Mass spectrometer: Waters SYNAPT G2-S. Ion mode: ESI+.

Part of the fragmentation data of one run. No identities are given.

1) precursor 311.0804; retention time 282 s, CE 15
{"mz_values": [311.0771, 225.1569, 241.0678, 121.0064, 178.9973, 218.0946, 166.0944, 210.8800, 222.8460, 265.0190, 277.7323, 130.9267, 231.0035, 253.8220, 154.0596, 249.8732, 131.8407, 244.0656, 194.7776, 282.3279, 174.9551, 196.1123, 170.8860, 183.0003, 269.2611, 258.9011, 198.9498, 211.8694], "intensity_values": [100, 83, 69, 61, 56, 49, 48, 46, 44, 40, 40, 36, 35, 35, 32, 31, 30, 29, 27, 25, 24, 24, 23, 22, 21, 20, 19, 19]}

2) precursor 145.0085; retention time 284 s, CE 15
{"mz_values": [131.0619, 118.0697, 105.9541], "intensity_values": [100, 97, 80]}

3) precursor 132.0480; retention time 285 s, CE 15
{"mz_values": [113.9651, 120.2765, 110.1416, 105.0685, 114.2669], "intensity_values": [100, 52, 44, 36, 36]}

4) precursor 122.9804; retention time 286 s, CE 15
{"mz_values": [108.0581], "intensity_values": [100]}

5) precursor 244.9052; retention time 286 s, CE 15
{"mz_values": [145.9115, 111.0917, 229.9650, 159.0592, 115.9240, 228.0929, 183.9402, 109.0897, 204.8788, 232.2659], "intensity_values": [100, 43, 42, 37, 24, 17, 15, 15, 13, 13]}

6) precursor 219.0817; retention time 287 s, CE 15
{"mz_values": [122.9510, 128.0618, 133.1041, 180.0942, 140.9577, 149.0711, 164.1202, 174.0901, 136.9336, 208.0301, 190.0684, 119.0883, 132.9613, 190.9989, 191.9322, 158.0567], "intensity_values": [100, 68, 60, 58, 57, 54, 51, 45, 43, 37, 35, 35, 29, 29, 25, 23]}

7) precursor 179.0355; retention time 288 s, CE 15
{"mz_values": [120.9824, 103.9572, 122.9807, 105.9533, 121.0810, 128.0461, 162.0440, 158.1528, 137.0411, 132.0874, 133.0738, 110.8499, 124.1571, 165.8636, 121.9877], "intensity_values": [100, 44, 35, 12, 9, 8, 8, 7, 7, 7, 6, 5, 5, 5, 4]}

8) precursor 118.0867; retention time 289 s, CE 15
{"mz_values": [118.0851], "intensity_values": [100]}

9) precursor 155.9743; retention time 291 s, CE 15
{"mz_values": [114.9484, 116.0637, 127.0564, 131.0844], "intensity_values": [100, 36, 31, 16]}

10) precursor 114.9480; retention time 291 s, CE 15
{"mz_values": [115.0864], "intensity_values": [100]}

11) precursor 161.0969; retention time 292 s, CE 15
{"mz_values": [147.0837, 136.0857, 103.9576, 132.0770], "intensity_values": [100, 86, 73, 73]}

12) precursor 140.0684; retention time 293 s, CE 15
{"mz_values": [113.1681, 115.5303, 134.0575, 106.8866], "intensity_values": [100, 63, 33, 19]}

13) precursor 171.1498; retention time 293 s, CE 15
{"mz_values": [114.9479, 128.0631, 132.0688, 132.9615, 157.0443], "intensity_values": [100, 50, 39, 25, 14]}

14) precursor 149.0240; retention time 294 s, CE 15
{"mz_values": [133.8186, 121.0304], "intensity_values": [100, 67]}

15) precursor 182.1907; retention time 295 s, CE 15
{"mz_values": [102.9967, 120.9519, 122.9809, 133.0460, 158.0977, 182.1920, 135.0627, 105.9555, 101.0177, 141.0692, 145.0085], "intensity_values": [100, 53, 47, 47, 44, 38, 36, 34, 30, 28, 27]}

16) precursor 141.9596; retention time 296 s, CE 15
{"mz_values": [120.8630, 140.0560, 118.0681, 138.9283, 136.1069, 102.0148, 137.8198], "intensity_values": [100, 68, 59, 55, 43, 36, 33]}

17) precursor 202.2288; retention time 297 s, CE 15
{"mz_values": [167.9185, 188.2063, 141.0483, 143.9812, 176.8920, 103.9564, 116.0009, 129.0700, 142.0784, 132.8595, 159.0915], "intensity_values": [100, 87, 67, 67, 67, 54, 54, 50, 50, 45, 34]}

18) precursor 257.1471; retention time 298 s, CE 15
{"mz_values": [140.0710, 156.9606, 173.1158, 130.0654, 215.0818, 216.1437, 180.9173, 142.1399, 198.9302, 222.8781, 171.0774, 175.0777, 112.9234, 116.9070, 213.0341, 190.9557, 156.1719, 220.0531], "intensity_values": [100, 89, 35, 31, 27, 27, 22, 21, 21, 21, 20, 19, 19, 19, 14, 13, 12, 11]}

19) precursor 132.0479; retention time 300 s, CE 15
{"mz_values": [132.0488, 101.6456, 104.5580, 104.1742, 117.0553, 118.7998, 109.2739, 107.3051], "intensity_values": [100, 76, 47, 45, 41, 39, 29, 27]}

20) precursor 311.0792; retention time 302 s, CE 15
{"mz_values": [184.0896, 102.9817, 276.9067, 144.0965, 251.0179, 154.9342, 166.9631, 210.0056, 252.0203, 253.0051, 107.0499, 190.8812, 297.1126, 156.0776, 214.8189, 227.8907, 291.9888, 105.0329, 210.8768, 203.1274, 246.9879, 250.9019], "intensity_values": [100, 60, 36, 35, 29, 28, 28, 26, 26, 25, 25, 24, 23, 21, 16, 14, 14, 13, 13, 12, 12, 12]}

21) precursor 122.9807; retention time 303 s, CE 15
{"mz_values": [105.0311], "intensity_values": [100]}

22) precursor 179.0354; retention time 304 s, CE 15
{"mz_values": [120.9824, 122.9803, 103.9553, 136.8729, 150.0673, 138.9940, 128.1732, 140.9928, 163.0877, 118.1124, 167.9547, 105.0701, 121.1170, 173.8280, 130.0354, 100.1111, 133.1034, 152.1199, 109.0602], "intensity_values": [100, 26, 22, 17, 13, 11, 9, 9, 8, 7, 6, 6, 6, 6, 5, 4, 4, 4, 4]}

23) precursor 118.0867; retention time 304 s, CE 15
{"mz_values": [118.0855, 110.4293], "intensity_values": [100, 8]}

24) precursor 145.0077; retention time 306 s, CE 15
{"mz_values": [131.0668, 112.9551], "intensity_values": [100, 72]}

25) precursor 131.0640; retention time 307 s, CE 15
{"mz_values": [112.9214, 125.8263, 120.2069], "intensity_values": [100, 35, 27]}

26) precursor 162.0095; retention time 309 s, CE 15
{"mz_values": [103.9573, 102.0125, 121.0832, 107.1183, 103.9541], "intensity_values": [100, 70, 70, 29, 29]}

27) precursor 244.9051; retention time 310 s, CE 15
{"mz_values": [144.9161, 180.8708, 191.1441, 219.2092, 228.9963, 139.8718, 154.8960, 188.9032, 161.9128, 164.9471, 142.9576, 196.9313, 185.9732, 100.9249, 213.0850, 147.9044, 156.9312, 164.8853, 145.0095, 111.8901, 122.0456, 136.9059, 155.0637, 219.8219], "intensity_values": [100, 71, 58, 51, 51, 49, 49, 49, 45, 45, 44, 44, 40, 38, 38, 36, 35, 35, 33, 32, 31, 31, 31, 27]}

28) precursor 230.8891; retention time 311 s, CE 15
{"mz_values": [120.9544, 133.8988, 145.9071, 215.9789, 159.0617, 217.1578, 161.0961, 134.8916, 190.9446, 104.0039, 168.9230, 129.0061, 136.9015], "intensity_values": [100, 74, 61, 55, 53, 53, 42, 38, 38, 34, 34, 32, 30]}

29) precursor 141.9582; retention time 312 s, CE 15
{"mz_values": [118.6260, 132.7666, 103.4529, 133.9585, 108.4726, 103.9563, 107.4326, 130.4549, 135.6335], "intensity_values": [100, 74, 63, 61, 46, 33, 33, 33, 30]}

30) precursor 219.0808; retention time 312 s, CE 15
{"mz_values": [122.9460, 178.1342, 102.0449, 133.9676, 138.9664, 139.0310, 136.0239, 134.0360, 129.9096, 165.0566, 180.9280, 162.9500, 127.0620], "intensity_values": [100, 89, 70, 67, 57, 50, 43, 43, 39, 39, 39, 33, 32]}

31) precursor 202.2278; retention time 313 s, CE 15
{"mz_values": [161.1010, 104.0339, 103.0439, 127.0945, 184.1308, 117.0576, 158.0894, 126.0905, 134.0612, 116.0728, 144.9418, 124.0725, 157.0366, 145.9123, 186.0685], "intensity_values": [100, 73, 60, 59, 45, 36, 32, 29, 27, 20, 20, 19, 19, 18, 16]}

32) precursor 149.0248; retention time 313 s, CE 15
{"mz_values": [134.0620, 135.0805, 133.0534, 133.0133, 107.0494], "intensity_values": [100, 72, 54, 52, 46]}

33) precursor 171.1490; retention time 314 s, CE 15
{"mz_values": [136.9707, 137.9309, 114.9473, 112.9003, 101.0417, 118.1573, 118.0640, 142.0780, 115.9626, 132.9597, 111.9686, 113.9665], "intensity_values": [100, 94, 70, 53, 51, 48, 39, 32, 25, 25, 21, 18]}

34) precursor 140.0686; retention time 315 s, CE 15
{"mz_values": [124.3637, 108.9137, 126.3762, 101.4024, 117.5775, 136.3413, 103.0016], "intensity_values": [100, 53, 37, 37, 35, 26, 21]}

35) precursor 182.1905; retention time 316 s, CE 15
{"mz_values": [122.9808, 135.0169, 168.0833, 152.0640, 157.0990, 129.0696, 142.1093, 145.0055, 106.9565, 143.0593], "intensity_values": [100, 55, 51, 28, 27, 26, 26, 23, 17, 17]}

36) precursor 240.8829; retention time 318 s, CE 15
{"mz_values": [146.9571, 186.9548, 224.0737, 198.9269, 193.9828, 187.1513, 199.0842, 139.8659, 202.9973, 214.0807, 139.0967, 207.1120, 138.9615], "intensity_values": [100, 100, 98, 88, 78, 64, 54, 44, 38, 38, 36, 32, 30]}

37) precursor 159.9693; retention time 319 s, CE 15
{"mz_values": [149.0441, 132.0871, 104.9939, 118.0605, 118.0644, 107.0471], "intensity_values": [100, 44, 37, 35, 31, 30]}

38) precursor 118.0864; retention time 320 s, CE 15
{"mz_values": [118.0861, 118.0657], "intensity_values": [100, 8]}

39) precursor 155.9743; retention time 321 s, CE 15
{"mz_values": [137.0415, 113.0248], "intensity_values": [100, 48]}

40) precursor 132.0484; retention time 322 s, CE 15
{"mz_values": [120.0816, 132.0461], "intensity_values": [100, 74]}

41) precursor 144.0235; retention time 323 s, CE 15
{"mz_values": [129.0453, 117.0495, 139.8621, 133.0293], "intensity_values": [100, 74, 38, 36]}

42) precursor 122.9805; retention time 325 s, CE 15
{"mz_values": [106.0811], "intensity_values": [100]}

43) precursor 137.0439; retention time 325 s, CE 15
{"mz_values": [136.0628], "intensity_values": [100]}

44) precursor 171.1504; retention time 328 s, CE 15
{"mz_values": [136.9689, 132.9315, 111.9849, 113.9523, 110.9529, 128.0471, 112.0959, 120.9549, 133.9281, 114.9473], "intensity_values": [100, 43, 36, 35, 34, 29, 26, 22, 21, 20]}

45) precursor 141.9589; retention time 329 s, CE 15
{"mz_values": [114.0388], "intensity_values": [100]}

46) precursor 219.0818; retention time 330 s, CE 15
{"mz_values": [136.0736, 189.0574, 165.0707, 176.0600, 138.9614, 130.0679, 219.0808, 188.1163, 120.9534, 200.8551, 129.0445], "intensity_values": [100, 87, 69, 48, 41, 31, 30, 29, 27, 25, 21]}

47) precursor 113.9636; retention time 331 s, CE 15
{"mz_values": [104.8935, 100.3329], "intensity_values": [100, 79]}

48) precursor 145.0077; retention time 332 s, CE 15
{"mz_values": [144.1008, 143.8918], "intensity_values": [100, 56]}

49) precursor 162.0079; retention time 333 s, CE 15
{"mz_values": [120.9812, 103.1256, 143.0489, 121.0040, 146.0709, 102.9534, 102.9963, 111.0940, 140.9882], "intensity_values": [100, 44, 41, 29, 27, 26, 21, 18, 18]}

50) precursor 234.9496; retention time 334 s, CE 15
{"mz_values": [133.0668, 212.0939, 107.0494, 190.0781, 152.0612, 154.0751, 156.9319, 150.9743, 156.9380, 192.0951, 102.0339, 158.9287, 174.9727], "intensity_values": [100, 85, 62, 60, 55, 51, 47, 45, 43, 40, 38, 36, 32]}

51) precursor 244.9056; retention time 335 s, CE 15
{"mz_values": [148.0686, 114.0320, 144.9162, 116.9433, 169.0772, 185.9508, 112.9214, 149.0278, 100.9320, 133.0612, 102.9977, 202.0386, 231.7366, 188.1148, 158.0849, 203.9227, 214.1627], "intensity_values": [100, 80, 71, 62, 58, 49, 48, 48, 47, 38, 35, 32, 26, 25, 23, 23, 23]}
